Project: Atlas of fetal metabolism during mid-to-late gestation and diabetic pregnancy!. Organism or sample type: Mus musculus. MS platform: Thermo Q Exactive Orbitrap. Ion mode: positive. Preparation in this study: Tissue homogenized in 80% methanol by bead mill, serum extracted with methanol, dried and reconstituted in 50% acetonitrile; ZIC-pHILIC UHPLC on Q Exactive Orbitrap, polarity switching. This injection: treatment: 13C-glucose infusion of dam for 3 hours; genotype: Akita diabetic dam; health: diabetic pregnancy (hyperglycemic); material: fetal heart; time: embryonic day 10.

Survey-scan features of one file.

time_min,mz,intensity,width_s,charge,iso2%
22.65,275.0910,1.8e4,267,-,-
22.65,239.9642,1.6e4,315,-,-
22.65,220.9196,1.0e4,327,-,-
22.65,260.9122,8.4e3,334,-,-
22.65,236.8979,7.5e3,315,-,-
22.65,182.0291,7.3e3,253,-,-
22.65,167.0469,6.8e3,294,-,-
22.65,200.9322,6.7e3,129,-,-
22.65,256.9759,6.1e3,239,-,-
22.65,171.9596,5.6e3,276,-,-
22.65,281.9208,4.0e3,63,-,-
22.71,137.9840,6.6e4,344,-,-
22.71,291.0685,3.0e4,263,-,-
22.71,290.0346,2.6e4,245,-,-
22.71,274.0570,2.1e4,322,-,-
22.71,195.9775,1.3e4,83,-,-
22.71,124.0042,6.6e3,334,-,-
22.71,180.9397,6.4e3,334,-,-
22.71,303.9030,5.8e3,326,-,-
22.71,284.8672,4.8e3,45,-,-
22.76,356.0060,1.3e4,333,-,-
22.76,212.1154,1.2e4,51,-,-
22.82,374.9033,3.0e4,350,-,-
22.82,212.0621,2.8e4,40,-,-
22.82,212.0334,1.7e4,72,-,-
22.82,212.1366,1.4e4,131,-,-
22.82,399.2505,9.3e3,13,-,-
22.82,482.4056,8.0e3,13,-,-
22.82,296.9181,6.7e3,13,-,-
22.82,200.1838,6.5e3,376,-,-
22.87,279.1592,2.1e5,20,1,-
22.87,432.2382,1.3e5,20,1,-
22.87,295.2381,9.9e4,17,1,-
22.87,250.0510,9.7e4,30,1,7
22.87,415.2116,8.3e4,20,1,-
22.87,258.2429,6.6e4,17,-,-
22.87,288.2533,6.4e4,20,1,-
22.87,257.1535,5.2e4,48,-,-
22.87,318.3003,4.6e4,20,-,-
22.87,351.9373,4.5e4,321,-,-
22.87,339.2642,4.0e4,20,-,-
22.87,212.1057,3.9e4,142,-,-
22.87,262.2378,3.8e4,23,-,-
22.87,332.2794,3.4e4,20,-,-
22.87,346.9820,3.4e4,313,-,-
22.87,304.2482,3.3e4,23,-,-
22.87,293.2223,3.0e4,20,-,-
22.87,213.0945,2.9e4,27,-,-
22.87,216.1960,2.7e4,20,-,-
22.87,316.2846,2.6e4,17,-,-
22.87,230.2115,2.6e4,17,-,-
22.87,258.2065,2.6e4,27,-,-
22.87,418.8932,2.6e4,346,-,-
22.87,375.9375,2.5e4,27,-,-
22.87,378.9005,2.3e4,325,-,-
22.87,315.2530,2.3e4,20,-,-
22.87,330.2175,2.0e4,27,-,-
22.87,394.3529,2.0e4,20,-,-
22.87,452.8810,1.9e4,23,-,-
22.87,370.9822,1.8e4,27,-,-
22.87,294.2065,1.8e4,20,-,-
22.87,212.0737,1.6e4,34,-,-
22.87,310.2013,1.6e4,20,-,-
22.87,350.3265,1.5e4,17,-,-
22.87,306.3002,1.5e4,17,-,-
22.87,249.1855,1.4e4,17,-,-
22.87,212.1088,1.4e4,61,-,-
22.87,545.9990,1.4e4,27,-,-
22.87,315.1494,1.4e4,33,-,-
22.87,331.0022,1.4e4,34,-,-
22.87,460.2692,1.2e4,13,-,-
22.87,255.2321,1.2e4,27,-,-
22.87,283.2633,1.2e4,17,-,-
22.87,240.1961,1.2e4,17,-,-
22.87,311.9449,1.2e4,277,-,-
22.87,260.2220,1.2e4,20,-,-
22.87,212.1118,1.2e4,37,-,-
22.87,327.2278,1.1e4,17,-,-
22.87,126.0529,1.0e4,20,-,-
22.87,251.1277,9.8e3,20,-,-
22.87,232.1908,8.2e3,27,-,-
22.87,287.2218,8.0e3,20,-,-
22.87,202.0688,7.7e3,344,-,-
22.87,140.9592,7.5e3,40,-,-
22.87,280.9838,7.0e3,30,-,-
22.87,204.1598,6.6e3,95,-,-
22.87,272.0330,5.8e3,34,-,-
22.93,278.2115,1.9e5,20,1,-
22.93,149.0235,1.5e5,20,1,-
22.93,228.1960,1.1e5,27,1,-
22.93,238.1802,8.5e4,20,1,-
22.93,224.2010,6.3e4,17,-,-
22.93,117.0703,6.3e4,20,-,-
22.93,272.2585,5.2e4,20,-,-
22.93,209.0690,4.9e4,41,-,-
22.93,330.1700,4.9e4,23,1,-
22.93,212.0868,4.7e4,27,-,-
22.93,222.1490,4.7e4,20,-,-
22.93,256.0590,4.4e4,51,-,-
22.93,244.2272,3.5e4,20,-,-
